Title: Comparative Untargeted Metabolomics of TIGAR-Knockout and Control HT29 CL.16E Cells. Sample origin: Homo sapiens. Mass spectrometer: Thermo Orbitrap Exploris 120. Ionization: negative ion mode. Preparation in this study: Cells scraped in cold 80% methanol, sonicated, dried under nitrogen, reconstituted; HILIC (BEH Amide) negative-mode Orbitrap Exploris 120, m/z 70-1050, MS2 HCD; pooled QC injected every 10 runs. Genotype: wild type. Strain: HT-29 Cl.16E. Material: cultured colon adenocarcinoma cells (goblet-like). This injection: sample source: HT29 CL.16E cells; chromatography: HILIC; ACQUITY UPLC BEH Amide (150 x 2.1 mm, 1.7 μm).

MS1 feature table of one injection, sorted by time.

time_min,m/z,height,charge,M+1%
3.53,124.0404,1.0e6,-,-
3.53,150.0561,9.9e5,-,-
3.53,169.8335,9.4e5,-,-
3.53,213.0769,9.3e5,-,-
3.53,130.0146,9.2e5,-,-
3.53,231.1350,9.2e5,-,-
3.53,137.9867,9.2e5,-,-
3.53,269.0699,9.2e5,-,-
3.53,700.3961,9.0e5,-,-
3.53,171.0411,8.8e5,-,-
3.53,293.0272,8.7e5,-,-
3.53,147.0298,8.4e5,-,-
3.53,342.1665,8.2e5,-,-
3.53,516.3223,7.5e5,-,-
3.53,127.0513,7.4e5,-,-
3.53,619.2886,7.3e5,-,-
3.53,232.1190,7.1e5,-,-
3.53,169.0618,6.9e5,-,-
3.53,486.0758,6.8e5,-,-
3.53,368.0496,6.8e5,-,-
3.53,158.0459,6.6e5,-,-
3.53,198.1136,6.3e5,-,-
3.53,209.0237,6.2e5,-,-
3.53,129.0194,6.2e5,-,-
3.53,168.0302,6.1e5,-,-
3.53,595.2888,6.0e5,-,-
3.53,209.0948,5.7e5,-,-
3.53,100.0404,5.3e5,-,-
3.53,377.0579,5.2e5,-,-
3.53,213.0517,5.4e6,-,-
3.53,485.0917,5.0e6,1,30
3.53,304.0371,4.6e6,-,-
3.53,258.0731,4.6e6,1,23
3.53,460.0962,3.7e6,1,18
3.53,392.0400,3.5e6,-,-
3.53,272.1252,3.5e6,-,-
3.53,184.9611,3.5e6,-,-
3.53,417.0387,3.3e6,-,-
3.53,309.0431,3.0e6,-,-
3.53,241.0466,2.9e6,-,-
3.53,161.0091,2.9e6,-,-
3.53,195.0411,2.8e6,-,-
3.53,191.0197,2.6e6,-,-
3.53,323.0191,2.5e6,-,-
3.53,155.0285,2.4e6,-,-
3.53,229.1346,2.2e6,-,-
3.53,167.0132,1.9e6,-,-
3.53,261.0187,1.9e6,-,-
3.53,132.8679,1.8e6,-,-
3.53,292.0053,1.7e6,-,-
3.53,115.0097,1.7e6,-,-
3.53,328.1515,1.5e6,-,-
3.53,75.0087,1.5e6,-,-
3.53,153.0670,1.5e6,-,-
3.53,216.9813,1.4e6,-,-
3.53,343.0291,1.4e6,-,-
3.53,229.0023,1.4e6,-,-
3.53,338.9957,1.3e6,-,-
3.53,85.0295,1.2e6,-,-
3.53,328.0247,1.2e6,-,-
3.53,186.0455,1.2e6,-,-
3.53,152.0023,1.1e6,-,-
3.53,178.0510,1.1e6,-,-
3.53,310.0272,1.0e6,-,-
3.53,533.0657,1.0e6,-,-
3.53,283.0507,9.8e5,-,-
3.53,231.0987,9.7e5,-,-
3.53,165.0669,9.3e5,-,-
3.53,96.9601,8.5e5,-,-
3.53,170.0459,8.2e5,-,-
3.53,723.4024,7.7e5,-,-
3.53,217.1194,7.6e5,-,-
3.53,294.0402,7.3e5,-,-
3.53,702.3936,7.1e5,-,-
3.53,247.0395,7.1e5,-,-
3.53,153.0305,6.5e5,-,-
3.53,192.0084,6.4e5,-,-
3.53,643.2883,6.2e5,-,-
3.53,240.0279,6.1e5,-,-
3.53,114.0561,5.6e5,-,-
3.53,503.1020,5.5e5,-,-
3.53,145.0619,5.5e5,-,-
3.53,96.0454,5.4e5,-,-
3.53,126.0561,5.4e5,-,-
3.53,207.0444,4.8e5,-,-
3.53,339.1747,4.8e5,-,-
3.54,87.0087,3.4e6,-,-
3.54,129.0306,3.0e6,-,-
3.54,334.0352,2.9e6,1,17
3.54,243.0622,1.9e6,-,-
3.54,103.0037,1.8e6,-,-
3.54,132.0125,1.7e6,-,-
3.54,155.0098,1.6e6,-,-
3.54,112.9856,1.4e6,-,-
3.54,316.1210,1.2e6,-,-
3.54,418.0228,1.1e6,-,-
3.54,331.0380,9.0e5,-,-
3.54,199.0377,8.8e5,-,-
3.54,343.0071,7.9e5,-,-
3.54,124.0074,6.7e5,-,-
3.54,199.0724,6.2e5,-,-
3.54,100.0226,6.0e5,-,-
3.54,177.9911,5.9e5,-,-
3.54,195.0444,5.6e5,-,-
3.54,194.0572,5.1e5,-,-
3.54,79.9573,5.0e5,-,-
3.54,86.0247,6.0e6,-,-
3.54,95.9761,3.8e6,-,-
3.54,134.8947,3.0e6,-,-
3.54,186.1135,2.7e6,-,-
3.54,130.0509,2.1e6,-,-
3.54,103.0400,1.8e6,-,-
3.54,73.0295,1.7e6,-,-
3.54,276.0619,1.3e6,-,-
3.54,235.0394,1.1e6,-,-
3.54,664.4195,1.0e6,-,-
3.54,136.8917,9.7e5,-,-
3.54,136.8631,8.4e5,-,-
3.54,278.1147,7.1e5,-,-
3.54,196.0251,5.8e5,-,-
3.54,309.1012,5.2e5,-,-
3.54,140.0353,4.9e5,-,-
3.54,212.0234,4.7e6,-,-
3.54,75.0087,4.2e6,-,-
3.54,203.0866,2.8e6,-,-
3.54,338.1722,2.7e6,-,-
3.54,289.1016,2.2e6,-,-
3.54,119.0350,1.9e6,-,-
3.54,219.1005,1.9e6,-,-
3.54,409.2356,1.0e6,-,-
3.54,544.3059,8.8e5,-,-
3.54,333.0916,8.8e5,-,-
3.54,85.0407,7.0e5,-,-
3.54,312.0296,6.9e5,-,-
3.55,459.0588,3.0e6,-,-
3.55,556.3256,2.5e6,1,37
3.55,394.0879,1.7e6,-,-
3.55,96.9696,1.4e6,-,-
3.55,300.0395,1.4e6,-,-
3.55,460.0427,1.3e6,-,-
3.55,240.0854,1.0e6,-,-
3.55,614.0995,7.5e5,-,-
3.55,125.8998,4.8e5,-,-
3.55,396.0809,1.5e6,-,-
3.55,554.3102,1.5e6,-,-
3.55,483.0952,1.3e6,-,-
3.55,548.0915,8.5e5,-,-
3.55,487.0943,8.3e5,-,-
3.55,648.3282,7.9e5,-,-
3.55,223.0126,7.4e5,-,-
3.55,646.3128,6.7e5,-,-
3.55,241.0119,5.1e5,-,-
3.55,342.0242,5.0e5,-,-
3.56,96.9696,3.8e6,-,-
3.56,344.9541,2.1e6,-,-
3.56,191.0198,1.6e6,-,-
3.56,542.3464,1.3e6,-,-
3.56,440.0530,1.2e6,-,-
3.56,463.0619,9.2e5,-,-
3.56,122.9758,8.8e5,-,-
3.56,315.0124,8.7e5,-,-
3.56,256.2364,7.7e5,-,-
3.56,638.0436,5.3e5,-,-
3.56,183.0159,5.0e5,-,-
3.56,252.9211,5.1e6,-,-
3.56,306.9990,4.5e6,-,-
3.56,461.0803,2.7e6,1,13
3.56,150.9802,2.5e6,-,-
3.56,230.9731,2.1e6,-,-
3.56,504.9657,1.8e6,-,-
3.56,198.9918,1.2e6,-,-
3.56,520.9399,8.4e5,-,-
3.56,225.0074,6.9e5,-,-
3.56,253.9212,6.3e5,-,-
3.56,634.3487,5.1e5,-,-
3.57,135.9451,2.7e6,-,-
3.57,112.9611,2.0e6,-,-
3.57,174.9778,1.8e6,-,-
3.57,381.0698,1.1e6,-,-
3.57,307.0243,1.1e6,-,-
3.57,680.9509,5.2e5,-,-
3.57,261.1093,4.8e5,-,-
3.57,412.0581,1.8e6,-,-
3.57,685.2006,1.5e6,1,40
3.57,325.0348,6.2e5,-,-
3.57,839.2034,5.8e5,-,-
3.57,430.0685,4.9e5,-,-
3.57,337.3114,4.8e5,-,-
3.58,308.0559,4.4e6,1,9
3.58,119.0170,4.0e6,-,-
3.58,176.0564,1.1e6,-,-
3.58,142.0510,7.3e5,-,-
3.58,342.0962,6.6e5,-,-
3.58,486.0951,5.9e5,-,-
3.58,302.0553,5.3e5,-,-
3.58,87.0451,3.6e6,1,6
3.58,78.9590,3.1e6,-,-
3.58,281.2487,1.3e6,-,-
3.58,528.2944,8.4e5,1,28
3.59,255.2330,3.8e6,-,-
3.59,101.0244,2.3e6,-,-
3.59,193.0354,1.5e6,1,9
3.59,131.0350,8.7e5,-,-
3.59,182.9677,8.3e5,-,-
3.59,134.0472,1.6e6,-,-
3.59,332.0923,3.4e6,1,11
3.59,144.0303,1.3e6,-,-
3.59,101.0356,9.4e5,-,-
3.60,145.0255,1.7e6,-,-
3.60,102.0197,1.4e6,-,-
3.60,181.0289,9.7e5,-,-
3.60,653.3757,5.7e5,-,-
3.60,639.3962,3.5e6,1,29
3.60,177.0405,3.0e6,-,-
3.60,87.0087,2.0e6,-,-
3.60,88.0040,1.5e6,-,-
3.60,173.0819,7.5e5,-,-
3.60,259.0129,6.3e5,-,-
3.60,154.9474,5.4e5,-,-
3.60,283.0685,5.0e5,-,-
3.61,199.0724,2.6e6,1,9
3.61,682.4019,1.1e6,1,28
3.61,76.9700,5.2e6,-,-
3.61,360.0850,1.7e6,-,-
3.61,258.1096,7.7e5,-,-
3.61,116.9286,7.0e5,-,-
3.61,362.0821,5.0e5,-,-
3.61,675.3729,4.8e5,1,25
3.62,116.0353,1.6e6,-,-
3.62,144.0667,5.4e5,-,-
3.62,304.0247,5.0e5,-,-
3.62,162.9579,5.0e6,-,-
3.62,275.0344,4.3e6,-,-
3.62,319.0243,3.8e6,1,11
3.62,243.0809,2.8e6,1,11
3.62,485.0749,7.6e5,1,18
3.62,291.0406,7.1e5,-,-
3.62,513.0869,5.2e5,-,-
3.63,76.9700,5.5e6,-,-
3.63,119.0170,4.2e6,1,5
3.63,183.9675,1.9e6,-,-
3.63,232.9833,1.1e6,-,-
3.63,423.0096,7.1e5,-,-
3.63,96.9774,5.6e5,-,-
3.63,517.0646,5.5e5,-,-
3.63,182.0320,2.6e6,-,-
3.63,113.0357,2.0e6,-,-
3.63,139.0262,1.6e6,-,-
3.63,464.0802,8.3e5,-,-
3.63,215.0562,7.4e5,-,-
3.63,444.9916,6.9e5,-,-
3.63,380.0360,6.8e5,-,-
3.63,74.0247,4.5e6,-,-
3.63,328.0454,9.7e5,-,-
3.64,157.0255,3.0e6,1,7
3.64,105.0194,1.5e6,-,-
3.64,104.0354,1.4e6,-,-
3.64,84.0455,1.0e6,-,-
3.64,287.0861,5.3e5,-,-
3.64,183.0663,4.5e6,-,-
3.64,217.0831,2.6e6,1,12
3.64,187.0724,6.7e5,-,-
3.65,114.9363,1.0e6,-,-
3.65,642.0736,6.5e5,-,-
3.65,334.0176,6.4e5,-,-
3.65,345.0870,5.2e5,-,-
3.65,134.0473,2.9e6,-,-
3.65,200.0360,2.6e6,-,-
3.65,425.1231,1.1e6,-,-
3.65,422.0549,9.1e5,-,-
3.65,274.0698,9.0e5,-,-
3.65,371.9975,7.3e5,-,-
3.65,167.0463,7.2e5,-,-
3.65,640.0769,5.1e5,-,-
3.65,561.1680,5.0e5,-,-
3.65,434.1044,4.9e5,-,-
3.65,257.0893,4.7e5,-,-
3.65,163.0249,4.7e5,-,-
3.66,286.0505,2.7e6,1,14
3.66,369.1776,2.1e6,1,18
3.66,210.0173,1.4e6,-,-
3.66,100.0040,1.1e6,-,-
3.66,342.0776,1.1e6,-,-
3.66,305.0564,1.1e6,-,-
3.66,308.0561,1.0e6,-,-
3.66,132.8679,8.9e5,-,-
3.66,277.0962,8.6e5,-,-
3.66,232.9248,7.5e5,-,-
3.66,166.0622,7.5e5,-,-
3.66,240.0627,7.2e5,-,-
3.66,373.1013,6.4e5,-,-
3.66,301.0137,5.9e5,-,-
3.66,327.0674,5.6e5,-,-
3.66,240.0435,5.6e5,-,-
3.66,506.1021,4.9e5,-,-
3.66,311.1689,4.7e5,-,-
3.66,227.0674,6.0e6,1,14
3.66,210.0328,4.7e6,1,20
3.66,245.0780,3.9e6,1,12
3.66,398.1040,3.6e6,1,15
3.66,152.9959,2.9e6,-,-
3.66,238.0253,2.0e6,-,-
3.66,255.9915,1.8e6,-,-
3.66,257.9885,1.4e6,-,-
3.66,190.0357,1.3e6,-,-
3.66,259.0396,1.2e6,-,-
3.66,126.0198,1.2e6,-,-
3.66,313.1407,9.9e5,-,-
3.66,375.1437,9.5e5,-,-
3.66,300.0678,9.3e5,-,-
3.66,463.0962,9.2e5,-,-
3.66,328.9009,9.0e5,-,-
3.66,342.0244,8.9e5,-,-
3.66,280.0382,8.9e5,-,-
3.66,346.1168,8.6e5,-,-
3.66,348.1326,8.1e5,-,-
3.66,274.0505,8.0e5,-,-
3.66,488.9691,7.3e5,-,-
3.66,685.2007,7.2e5,-,-
3.66,204.0878,7.2e5,-,-
3.66,490.9657,7.1e5,-,-
3.66,240.0224,6.9e5,-,-
3.66,659.0245,6.7e5,-,-
3.66,456.9852,6.6e5,-,-
3.66,307.9744,6.5e5,-,-
3.66,472.0006,6.3e5,-,-
3.66,92.9280,6.0e5,-,-
3.66,347.0550,5.2e5,-,-
3.66,314.0834,5.0e5,-,-
3.66,550.0922,4.9e5,-,-
3.66,112.0153,4.9e5,-,-
3.66,405.1542,4.7e5,-,-
3.67,419.0545,6.0e6,1,18
3.67,229.0830,5.8e6,1,11
3.67,654.0291,4.6e6,1,37
3.67,137.0164,4.2e6,-,-
3.67,118.0663,3.6e6,-,-
3.67,652.0328,3.4e6,1,42
3.67,185.0568,2.8e6,-,-
3.67,261.0552,2.5e6,1,19
3.67,377.0656,2.0e6,-,-
3.67,454.9887,1.8e6,-,-
3.67,452.9922,1.8e6,-,-
3.67,339.1994,1.7e6,-,-
3.67,435.0284,1.5e6,-,-
3.67,215.0675,1.4e6,-,-
3.67,283.2643,1.4e6,-,-
3.67,352.0274,1.4e6,-,-
3.67,437.0255,1.2e6,-,-
3.67,100.9337,1.1e6,-,-
3.67,139.0135,1.0e6,-,-
3.67,325.1844,1.0e6,-,-
3.67,298.0488,8.9e5,-,-
3.67,127.0135,8.3e5,-,-
3.67,101.0357,8.3e5,-,-
3.67,176.0566,8.1e5,-,-
3.67,495.9983,7.7e5,-,-
3.67,497.9947,6.9e5,-,-
3.67,304.1071,6.5e5,-,-
3.67,357.0773,6.4e5,-,-
3.67,403.1834,5.8e5,-,-
3.67,267.0544,5.7e5,-,-
3.67,295.0856,5.7e5,-,-
3.67,250.9817,5.5e5,-,-
3.67,244.1304,5.1e5,-,-
3.67,141.0670,4.9e5,-,-
3.67,197.0569,4.8e5,-,-
3.67,72.9931,3.5e6,-,-
3.67,117.0194,2.8e6,-,-
3.67,237.0916,2.5e6,-,-
3.67,203.0866,2.3e6,-,-
3.67,200.0237,1.8e6,-,-
3.67,310.1410,1.5e6,-,-
3.67,123.9021,1.4e6,-,-
3.67,137.9406,1.3e6,-,-
3.67,80.9652,8.9e5,-,-
3.67,99.0088,8.1e5,-,-
3.67,82.0298,8.1e5,-,-
3.67,423.0485,7.6e5,-,-
3.67,253.9525,7.5e5,-,-
3.67,226.0277,7.4e5,-,-
3.67,309.0432,7.2e5,-,-
3.67,356.0933,6.8e5,-,-
3.67,335.0808,5.9e5,-,-
3.67,176.8434,5.7e5,-,-
3.67,155.0463,5.2e5,-,-
3.68,258.0555,3.9e6,-,-
3.68,199.0302,2.9e6,-,-
3.68,371.1043,1.9e6,-,-
3.68,260.0235,1.5e6,-,-
3.68,279.0531,1.5e6,-,-
3.68,145.0143,1.1e6,-,-
3.68,194.9967,1.1e6,-,-
3.68,200.0246,1.1e6,-,-
3.68,397.0724,1.0e6,-,-
3.68,376.0256,9.1e5,-,-
3.68,399.0695,6.2e5,-,-
3.68,316.9811,5.4e5,-,-
3.68,262.0504,5.1e5,-,-
3.68,313.0234,2.0e6,-,-
